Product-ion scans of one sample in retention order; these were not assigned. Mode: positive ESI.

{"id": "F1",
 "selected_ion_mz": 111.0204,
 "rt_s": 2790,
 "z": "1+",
 "peakList": {"97.0099": 10000,"88.0047": 5239,"106.0151": 2255,"111.0207": 529,"78.9949": 307,"78.9999": 299,"87.0046": 239}}

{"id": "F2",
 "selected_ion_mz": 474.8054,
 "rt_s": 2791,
 "peakList": {"57.0708": 10000,"71.0863": 7217,"149.0231": 6147,"85.1017": 5669,"105.0336": 1090,"335.1298": 613,"316.7288": 516,"261.0803": 443,"87.0840": 440}}

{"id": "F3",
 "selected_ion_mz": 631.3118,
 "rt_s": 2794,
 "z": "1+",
 "peakList": {"631.3120": 10000,"225.0914": 3069,"194.1273": 2061,"83.0109": 1699,"179.1040": 733,"285.1127": 678,"209.1151": 562,"588.7218": 528,"240.1163": 481,"92.8783": 457}}

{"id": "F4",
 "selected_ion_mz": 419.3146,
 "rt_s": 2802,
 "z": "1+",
 "peakList": {"71.0862": 10000,"149.0230": 9028,"57.0708": 5864,"85.1017": 5283,"92.0114": 814,"164.1057": 522,"170.2191": 472}}

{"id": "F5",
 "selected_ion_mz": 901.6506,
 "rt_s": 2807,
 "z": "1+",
 "peakList": {"469.3281": 10000,"455.3117": 9731,"681.1874": 1232,"329.1711": 823,"724.8248": 762,"671.7991": 707,"307.9111": 670,"879.0022": 644,"92.0098": 566,"433.3935": 558}}

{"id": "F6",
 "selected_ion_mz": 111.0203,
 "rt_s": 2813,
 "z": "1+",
 "peakList": {"97.0099": 10000,"88.0047": 5171,"106.0150": 2128,"111.0206": 572,"78.9950": 419,"87.0044": 326,"78.9994": 214}}

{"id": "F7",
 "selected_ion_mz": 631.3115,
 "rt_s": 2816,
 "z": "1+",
 "peakList": {"631.3113": 10000,"225.0915": 3528,"83.0110": 1962,"194.1275": 1943,"285.1129": 981,"179.1036": 963,"519.1869": 762,"509.9459": 741,"372.2381": 688,"72.0120": 667}}

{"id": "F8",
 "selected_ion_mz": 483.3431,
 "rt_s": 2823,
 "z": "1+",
 "peakList": {"483.3417": 10000,"329.1718": 1407,"155.1431": 618,"76.9405": 391,"92.0138": 386,"180.2346": 349,"146.8674": 334}}

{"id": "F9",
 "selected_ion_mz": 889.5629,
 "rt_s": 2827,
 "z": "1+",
 "peakList": {"429.2098": 10000,"483.3452": 5605,"317.0843": 1186,"92.0112": 690,"339.1088": 580,"518.5665": 570,"869.6423": 544,"310.1845": 519,"193.2427": 515,"381.4142": 482}}

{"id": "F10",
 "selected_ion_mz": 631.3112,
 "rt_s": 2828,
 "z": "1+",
 "peakList": {"631.3116": 10000,"83.0110": 2371,"225.0912": 2249,"92.0128": 1781,"194.1277": 1633,"307.0724": 588,"547.6601": 584,"119.9053": 523}}

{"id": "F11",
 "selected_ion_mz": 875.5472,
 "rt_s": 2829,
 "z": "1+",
 "peakList": {"429.2090": 10000,"469.3278": 4624,"317.0843": 1835,"204.9594": 210}}

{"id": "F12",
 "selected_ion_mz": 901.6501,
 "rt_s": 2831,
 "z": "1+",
 "peakList": {"469.3275": 10000,"455.3134": 8789,"681.1603": 1147,"756.5461": 756,"388.7654": 734,"74.9025": 592,"111.1036": 582,"63.0813": 578,"74.9930": 568,"67.9096": 499}}

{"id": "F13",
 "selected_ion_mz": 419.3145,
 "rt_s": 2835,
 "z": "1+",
 "peakList": {"149.0231": 10000,"71.0863": 9551,"57.0708": 5820,"85.1017": 5444,"51.9030": 497}}

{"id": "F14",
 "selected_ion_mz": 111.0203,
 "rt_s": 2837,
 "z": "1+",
 "peakList": {"97.0098": 10000,"88.0047": 4568,"106.0151": 2238,"111.0209": 630,"78.9947": 437}}

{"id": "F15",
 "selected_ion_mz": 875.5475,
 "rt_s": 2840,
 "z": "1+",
 "peakList": {"429.2095": 10000,"469.3277": 4485,"317.0847": 2168,"92.0135": 399,"170.2183": 324,"370.0300": 255,"251.1870": 234,"449.6792": 216,"329.1671": 209,"78.9513": 207}}

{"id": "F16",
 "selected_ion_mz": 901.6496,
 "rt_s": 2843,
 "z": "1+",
 "peakList": {"469.3280": 10000,"455.3121": 9102,"455.2545": 1022,"329.1716": 887,"681.1069": 878}}

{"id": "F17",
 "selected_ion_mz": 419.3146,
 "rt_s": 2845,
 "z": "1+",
 "peakList": {"71.0863": 10000,"149.0231": 9355,"57.0707": 6489,"85.1017": 5947,"170.2158": 798,"127.1476": 702,"171.8377": 646,"400.1952": 639,"160.0884": 621,"304.2001": 601}}

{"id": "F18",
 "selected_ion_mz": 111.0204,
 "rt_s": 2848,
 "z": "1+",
 "peakList": {"97.0098": 10000,"88.0046": 4136,"106.0150": 1980,"111.0209": 552,"78.9949": 484,"57.9357": 222,"78.9994": 206}}

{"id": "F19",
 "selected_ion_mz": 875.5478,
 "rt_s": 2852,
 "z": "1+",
 "peakList": {"429.2097": 10000,"469.3251": 3911,"317.0846": 1075,"92.0124": 877,"681.1614": 518,"784.6194": 374,"248.0540": 372,"298.6748": 344,"87.0519": 338,"173.1682": 336}}

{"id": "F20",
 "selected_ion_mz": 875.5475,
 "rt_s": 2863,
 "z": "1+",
 "peakList": {"429.2094": 10000,"469.3284": 4307,"317.0845": 1188,"681.1307": 673,"128.1014": 489,"539.7949": 466,"65.9685": 442}}

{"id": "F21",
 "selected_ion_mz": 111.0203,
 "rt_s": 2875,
 "peakList": {"97.0099": 10000,"88.0047": 4998,"106.0150": 1566,"78.9949": 556,"111.0209": 533,"92.0126": 423,"69.0704": 241,"87.0045": 226}}

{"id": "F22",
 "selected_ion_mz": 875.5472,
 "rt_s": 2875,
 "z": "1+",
 "peakList": {"429.2094": 10000,"469.3280": 6104,"317.0839": 1442,"92.0136": 1230,"92.0085": 846,"483.4583": 621,"815.2720": 587,"615.7128": 522,"92.8870": 465,"71.0232": 456}}

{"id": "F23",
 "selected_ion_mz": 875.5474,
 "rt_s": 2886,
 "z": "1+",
 "peakList": {"429.2092": 10000,"469.3284": 4016,"92.0105": 1376,"317.0847": 1351,"509.9015": 724,"809.3867": 609,"197.9066": 497}}

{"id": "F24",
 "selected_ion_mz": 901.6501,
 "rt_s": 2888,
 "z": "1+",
 "peakList": {"469.3273": 10000,"455.3124": 7651,"92.0124": 1018,"797.9000": 718,"509.8999": 648,"320.0861": 564,"544.0051": 551,"728.2911": 533,"622.9219": 497,"313.2159": 492}}

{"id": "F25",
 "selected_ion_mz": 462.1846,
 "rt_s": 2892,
 "peakList": {"57.0708": 10000,"149.0231": 8018,"71.0863": 7969,"85.1018": 7173,"462.1848": 5146,"150.0266": 3154,"58.0740": 1498,"86.1050": 1283,"72.0895": 1252,"351.7078": 912}}

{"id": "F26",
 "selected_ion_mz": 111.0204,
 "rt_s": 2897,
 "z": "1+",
 "peakList": {"97.0099": 10000,"88.0047": 3535,"106.0150": 2954,"111.0206": 450,"92.0123": 359,"78.9951": 293}}

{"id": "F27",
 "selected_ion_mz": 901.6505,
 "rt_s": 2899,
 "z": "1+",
 "peakList": {"469.3283": 10000,"455.3120": 9243,"92.0127": 1036,"170.2226": 687,"286.9276": 668,"103.0255": 639,"681.1787": 595,"160.0863": 594,"610.5009": 590,"486.5243": 531}}

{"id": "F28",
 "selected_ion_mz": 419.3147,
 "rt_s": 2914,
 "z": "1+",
 "peakList": {"149.0231": 10000,"71.0863": 9087,"57.0708": 7251,"85.1018": 4067,"144.1462": 819,"110.8861": 676,"99.9732": 609,"62.9284": 557}}

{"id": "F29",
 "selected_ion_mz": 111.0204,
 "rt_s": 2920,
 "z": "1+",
 "peakList": {"97.0099": 10000,"88.0047": 4553,"106.0152": 1724,"111.0208": 490,"78.9951": 251,"78.9995": 239}}

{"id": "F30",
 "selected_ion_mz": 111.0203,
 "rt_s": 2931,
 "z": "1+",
 "peakList": {"97.0098": 10000,"88.0047": 4854,"106.0150": 1913,"111.0208": 689,"78.9951": 380,"103.0096": 240}}

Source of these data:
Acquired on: Q Exactive
Run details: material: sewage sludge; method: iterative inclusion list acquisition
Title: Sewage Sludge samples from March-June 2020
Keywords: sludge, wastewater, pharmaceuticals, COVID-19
